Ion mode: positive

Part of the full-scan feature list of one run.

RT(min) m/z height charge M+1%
3.34 265.159 3.6e1 - -
3.36 222.116 4.0e1 - -
3.36 758.227 1.6e1 - -
3.36 605.185 1.3e1 - -
3.36 743.206 1.2e1 - -
3.37 375.101 3.2e1 - -
3.37 195.068 2.6e1 - -
3.37 573.251 2.3e1 - -
3.37 205.090 2.2e1 - -
3.37 287.980 1.6e1 - -
3.37 728.178 1.2e1 - -
3.37 386.088 5.3e1 - -
3.37 599.158 4.2e1 - -
3.37 581.148 3.3e1 - -
3.38 464.178 4.7e1 - -
3.42 141.959 4.5e1 - -
3.42 297.155 9.6e0 - -
3.42 128.952 4.6e1 - -
3.44 186.957 3.4e1 - -
3.44 112.960 1.7e1 - -
3.44 114.970 1.1e1 - -
3.45 145.929 1.9e1 - -
3.45 182.965 1.1e1 - -
3.46 727.187 2.7e1 - -
3.47 159.966 1.3e1 - -
3.47 728.171 1.1e1 - -
3.48 787.207 2.4e1 - -
3.51 111.982 1.3e1 - -
3.52 158.004 1.3e1 - -
3.53 114.974 1.2e1 - -
3.54 115.962 1.5e1 - -
3.54 100.506 1.2e1 - -
3.54 156.965 1.0e1 - -
3.55 409.079 2.4e1 - -
3.56 440.003 3.3e1 - -
3.56 127.073 3.1e1 - -
3.56 379.068 2.2e1 - -
3.57 117.091 3.2e1 - -
3.57 409.073 2.1e1 - -
3.57 233.977 1.4e1 - -
3.59 757.215 1.5e1 - -
3.59 178.058 1.4e1 - -
3.60 603.130 4.9e1 - -
3.60 635.080 2.8e1 - -
3.61 580.142 5.5e1 - -
3.61 634.066 4.8e1 - -
3.63 110.020 1.2e1 - -
3.66 545.158 3.1e1 - -
3.67 115.962 1.2e1 - -
3.68 128.952 4.3e1 - -
3.68 444.208 2.1e1 - -
3.68 565.154 1.5e1 - -
3.69 479.084 1.5e1 - -
3.70 697.199 2.3e1 - -
3.70 111.983 1.6e1 - -
3.70 158.005 1.4e1 - -
3.70 112.962 1.1e1 - -
3.70 142.965 9.3e0 - -
3.70 773.211 2.6e1 - -
3.71 171.987 1.0e1 - -
3.72 243.049 6.3e1 - -
3.73 141.956 3.9e1 - -
3.73 111.019 2.8e1 - -
3.73 117.938 1.4e1 - -
3.73 112.019 1.3e1 - -
3.73 114.972 1.3e1 - -
3.73 401.155 1.1e1 - -
3.74 186.956 3.1e1 - -
3.74 100.509 1.2e1 - -
3.75 110.017 1.0e1 - -
3.79 675.094 2.7e1 - -
3.80 338.553 3.8e1 - -
3.80 1184.280 3.5e1 - -
3.80 1744.442 3.1e1 - -
3.80 1247.207 2.1e1 - -
3.81 597.156 5.6e1 - -
3.81 1794.374 3.7e1 - -
3.81 724.064 2.7e1 - -
3.81 1164.316 2.6e1 - -
3.81 924.128 1.9e1 2 126
3.81 112.960 1.0e1 - -
3.82 636.067 2.2e1 - -
3.82 676.080 1.4e1 - -
3.82 635.556 1.0e1 - -
3.83 727.201 3.7e1 - -
3.85 393.209 4.6e1 - -
3.85 145.930 1.1e1 - -
3.86 1162.303 3.6e1 - -
3.86 605.137 1.6e1 - -
3.86 634.068 6.6e1 - -
3.88 1145.307 4.5e1 - -
3.88 111.976 1.1e1 - -
3.92 1228.219 2.4e1 - -
3.92 773.249 1.0e1 - -
3.93 1221.318 5.9e1 - -
3.93 667.093 4.8e1 - -
3.94 609.142 6.4e1 - -
3.94 662.063 1.7e1 - -
3.97 492.122 1.9e1 - -
3.97 553.155 4.0e1 - -
3.98 100.508 1.1e1 - -
3.99 128.950 4.8e1 - -
3.99 535.141 2.1e1 - -
4.01 596.172 6.1e1 - -
4.01 111.981 1.4e1 - -
4.02 113.965 5.0e1 - -
4.02 141.958 4.5e1 - -
4.02 112.958 1.3e1 - -
4.03 609.163 2.2e1 - -
4.03 114.968 1.4e1 - -
4.04 652.812 6.0e1 - -
4.05 653.303 3.1e1 2 48
4.05 636.061 1.1e1 - -
4.06 445.108 3.2e1 - -
4.06 585.109 1.4e1 - -
4.07 591.601 6.1e1 - -
4.07 592.613 5.1e1 2 82
4.07 1152.289 5.0e1 - -
4.08 1746.339 5.5e1 - -
4.09 727.208 4.8e1 - -
4.10 304.169 2.4e1 - -
4.12 111.978 1.4e1 - -
4.13 431.090 3.5e1 - -
4.13 625.182 2.0e1 - -
4.13 375.127 1.9e1 - -
4.13 177.053 1.7e1 - -
4.13 112.015 1.2e1 - -
4.14 159.102 2.6e1 - -
4.15 186.958 2.7e1 - -
4.15 901.145 1.2e1 - -
4.15 971.227 1.0e1 - -
4.16 1183.216 6.7e1 - -
4.16 1129.304 5.4e1 1 58
4.16 593.121 3.6e1 - -
4.16 331.550 2.0e1 - -
4.17 619.066 6.2e1 - -
4.17 310.036 2.6e1 2 38
4.17 555.107 1.6e1 - -
4.18 584.601 2.1e1 - -
4.18 589.116 2.1e1 - -
4.19 550.134 4.7e1 - -
4.19 573.099 4.2e1 - -
4.19 549.124 2.8e1 - -
4.19 1168.206 2.8e1 - -
4.19 115.962 1.1e1 - -
4.20 611.160 3.5e1 - -
4.22 100.508 1.0e1 - -
4.24 476.305 2.7e1 - -
4.24 947.213 1.1e1 - -
4.25 115.967 1.1e1 - -
4.26 237.185 6.3e1 - -
4.26 186.954 2.8e1 - -
4.26 110.020 1.6e1 - -
4.28 599.775 3.1e1 - -
4.28 757.210 3.0e1 - -
4.28 528.042 1.5e1 - -
4.29 529.038 4.5e1 1 32
4.29 1839.371 3.2e1 - -
4.29 646.082 2.0e1 - -
4.30 1837.398 5.0e1 1 65
4.30 633.117 4.1e1 - -
4.30 1228.293 1.3e1 - -
4.30 158.000 1.2e1 - -
4.30 623.110 1.0e1 - -
4.30 533.170 1.4e1 - -
4.30 738.081 1.3e1 - -
4.31 420.083 2.4e1 - -
4.31 581.139 1.6e1 - -
4.31 610.159 9.5e0 - -
4.32 112.013 1.4e1 - -
4.33 128.949 4.3e1 - -
4.33 186.958 3.2e1 - -
4.33 145.929 1.6e1 - -
4.34 141.960 3.8e1 - -
4.34 186.962 3.3e1 - -
4.35 111.020 3.3e1 - -
4.35 111.985 1.7e1 - -
4.35 114.968 1.6e1 - -
4.36 141.956 3.6e1 - -
4.36 169.973 1.4e1 - -
4.38 472.030 5.3e1 - -
4.39 113.964 5.3e1 - -
4.39 427.029 5.3e1 - -
4.39 600.260 5.0e1 - -
4.39 592.207 3.4e1 - -
4.39 555.202 2.4e1 - -
4.39 169.978 1.1e1 - -
4.40 607.178 3.7e1 - -
4.40 577.138 2.4e1 - -
4.40 492.112 2.4e1 - -
4.40 137.061 1.1e1 - -
4.41 614.278 2.3e1 - -
4.41 236.179 1.6e1 - -
4.41 772.228 1.1e1 - -
4.43 649.163 2.9e1 - -
4.44 1159.313 4.4e1 - -
4.46 562.605 2.7e1 - -
4.46 632.071 2.3e1 - -
4.46 1123.207 5.7e1 - -
4.46 636.065 1.9e1 - -
4.46 112.020 9.1e0 - -
4.48 611.170 5.1e1 - -
4.48 804.421 1.9e1 - -
4.50 737.417 2.4e1 - -
4.51 186.960 3.6e1 - -
4.51 135.115 1.9e1 - -
4.52 593.140 2.3e1 - -
4.53 579.174 3.4e1 - -
4.53 514.902 1.6e1 - -
4.53 380.191 1.3e1 - -
4.54 587.133 4.6e1 - -
4.54 597.163 2.3e1 - -
4.54 117.938 9.9e0 - -
4.55 664.083 2.1e1 - -
4.55 114.972 1.1e1 - -
4.57 350.212 5.4e1 - -
4.57 110.017 1.7e1 - -
4.58 423.135 2.2e1 - -
4.59 111.017 3.8e1 - -
4.59 112.015 1.6e1 - -
4.60 577.152 3.5e1 - -
4.60 612.159 1.1e1 - -
4.61 169.981 1.3e1 - -
4.61 156.968 1.2e1 - -
4.62 100.507 1.3e1 - -
4.63 112.018 1.5e1 - -
4.63 143.959 9.7e0 - -
4.64 554.226 2.4e1 - -
4.64 356.232 2.3e1 - -
4.65 359.121 3.4e1 - -
4.65 505.184 2.0e1 - -
4.65 110.019 1.4e1 - -
4.66 538.218 6.4e1 - -
4.66 323.127 6.4e1 - -
4.66 535.146 6.0e1 - -
4.66 543.177 5.1e1 - -
4.66 521.179 3.7e1 - -
4.67 346.207 3.5e1 - -
4.68 341.140 6.3e1 - -
4.68 787.222 2.7e1 - -
4.68 545.176 9.6e0 - -
4.69 327.086 3.1e1 - -
4.69 158.000 1.5e1 - -
4.70 947.160 4.6e1 - -
4.70 117.934 1.0e1 - -
4.74 186.958 4.5e1 - -
4.76 549.163 6.0e1 - -
4.77 625.170 2.6e1 - -
4.77 182.973 1.2e1 - -
4.77 171.995 1.2e1 - -
4.77 771.237 1.1e1 - -
4.77 154.974 9.9e0 - -
4.79 159.966 1.4e1 - -
4.79 110.017 1.3e1 - -
4.79 145.930 1.5e1 - -
4.81 100.511 1.3e1 - -
4.81 114.968 1.0e1 - -
4.82 655.182 5.6e1 - -
4.82 577.154 5.4e1 - -
4.82 596.174 2.3e1 - -
4.82 115.965 1.6e1 - -
4.82 112.016 1.5e1 - -
4.83 758.015 1.4e1 - -
4.84 655.191 4.6e1 - -
4.85 141.960 3.9e1 - -
4.85 855.145 5.5e1 - -
4.85 576.049 5.2e1 - -
4.85 823.199 3.6e1 - -
4.85 1007.188 3.3e1 - -
4.85 1006.175 2.9e1 - -
4.85 1331.279 2.8e1 - -
4.86 977.257 4.5e1 - -
4.86 854.139 4.1e1 - -
4.86 130.964 3.9e1 - -
4.86 195.064 2.5e1 - -
4.87 480.148 5.6e1 - -
4.87 480.303 1.1e1 - -
4.88 515.097 2.2e1 - -
4.90 648.077 3.3e1 - -
4.90 385.133 5.7e1 - -
4.90 141.958 4.3e1 - -
4.90 625.174 2.6e1 - -
4.90 341.130 1.0e1 - -
4.93 112.016 1.8e1 - -
4.93 110.016 1.7e1 - -
4.93 182.965 1.3e1 - -
4.93 171.990 1.2e1 - -
4.95 258.888 9.1e0 - -
4.96 516.164 4.6e1 - -
4.96 111.980 1.9e1 - -
4.96 143.956 1.1e1 - -
4.96 141.960 4.2e1 - -
4.96 273.170 2.9e1 - -
4.96 569.162 9.6e0 - -
4.97 579.162 4.7e1 - -
4.97 355.119 3.5e1 - -
4.97 453.231 1.8e1 - -
5.00 145.928 1.4e1 - -
5.00 156.967 1.3e1 - -
5.00 976.294 1.2e1 - -
5.01 112.956 1.4e1 - -
5.01 565.157 1.7e1 - -
5.01 130.007 1.0e1 - -
5.02 515.179 2.6e1 - -
5.02 169.975 1.3e1 - -
5.03 741.215 1.1e1 - -
5.03 802.212 9.2e0 - -
5.04 177.049 1.4e1 - -
5.04 738.115 1.3e1 - -
5.05 569.310 5.5e1 2 68
5.05 625.188 2.1e1 - -
5.05 158.000 1.7e1 - -
5.05 273.164 1.4e1 - -
5.06 501.191 3.2e1 - -
5.06 545.202 3.0e1 - -
5.10 559.144 2.0e1 - -
5.10 645.137 1.1e1 - -
5.11 177.050 1.6e1 - -
5.11 114.974 1.6e1 - -
5.12 785.228 3.7e1 - -
5.12 478.113 3.1e1 - -
5.12 127.035 2.2e1 - -
5.12 159.968 1.2e1 - -
5.14 569.183 5.9e1 1 29
5.14 186.956 4.3e1 - -
5.14 143.958 1.0e1 - -
5.15 801.221 5.1e1 - -
5.15 158.003 1.5e1 - -
5.18 640.194 3.7e1 - -
5.20 477.275 4.7e1 - -
5.20 112.962 1.3e1 - -
5.21 433.116 2.0e1 - -
5.21 451.126 1.0e1 - -
5.22 130.967 6.0e1 - -
5.22 937.246 1.5e1 - -
5.22 433.259 1.2e1 - -
5.23 403.101 5.5e1 - -
5.23 112.017 2.0e1 - -
5.24 592.145 1.1e1 - -
5.25 169.978 1.6e1 - -
5.25 177.051 1.6e1 - -
5.26 100.507 1.5e1 - -
5.27 171.995 1.0e1 - -
5.28 117.953 9.9e0 - -
5.29 633.081 4.9e1 - -
5.29 636.045 1.8e1 - -
5.30 1531.293 5.7e1 1 55
5.30 1530.291 3.4e1 - -
5.30 589.100 3.0e1 - -
5.30 541.132 1.2e1 - -
5.31 956.265 2.4e1 - -
5.32 526.121 1.1e1 - -
5.33 207.064 1.9e1 - -
5.34 771.226 1.7e1 - -
5.34 815.204 1.4e1 - -
5.36 393.193 2.6e1 - -
5.36 110.013 1.1e1 - -
5.37 195.136 3.5e1 - -
5.37 133.101 2.3e1 - -
5.37 191.149 1.6e1 - -
5.38 653.169 2.9e1 - -
5.39 159.958 1.6e1 - -
5.39 145.928 1.6e1 - -
5.40 111.983 2.1e1 - -
5.41 479.116 1.5e1 - -
5.42 115.965 2.2e1 - -
5.42 100.505 1.0e1 - -
5.43 479.131 1.6e1 - -
5.46 771.217 5.5e1 - -
5.46 186.957 4.7e1 - -
5.46 491.110 1.9e1 - -
5.47 186.960 5.6e1 - -
5.47 111.018 5.2e1 - -
5.47 169.973 1.8e1 - -
5.49 128.952 6.4e1 - -
5.52 112.020 1.8e1 - -
5.52 177.052 1.4e1 - -
5.54 177.057 2.1e1 - -
5.54 641.158 1.6e1 - -
5.55 671.191 3.2e1 - -
5.56 788.130 1.3e1 - -
5.57 835.267 3.9e1 - -
5.57 100.509 1.6e1 - -
5.57 112.960 1.6e1 - -
5.57 802.213 1.3e1 - -
5.58 110.017 2.3e1 - -
5.59 317.246 4.6e1 - -
5.61 186.957 5.3e1 - -
5.62 156.965 1.1e1 - -
5.63 145.928 1.8e1 - -
5.63 149.952 9.1e0 - -
5.67 766.308 2.0e1 - -
5.67 169.980 1.8e1 - -
5.67 158.002 1.8e1 - -
5.67 112.015 2.1e1 - -
5.67 115.967 1.8e1 - -
5.68 139.990 1.3e1 - -
5.70 171.996 1.3e1 - -
5.70 539.162 1.3e1 - -
5.71 143.956 1.4e1 - -
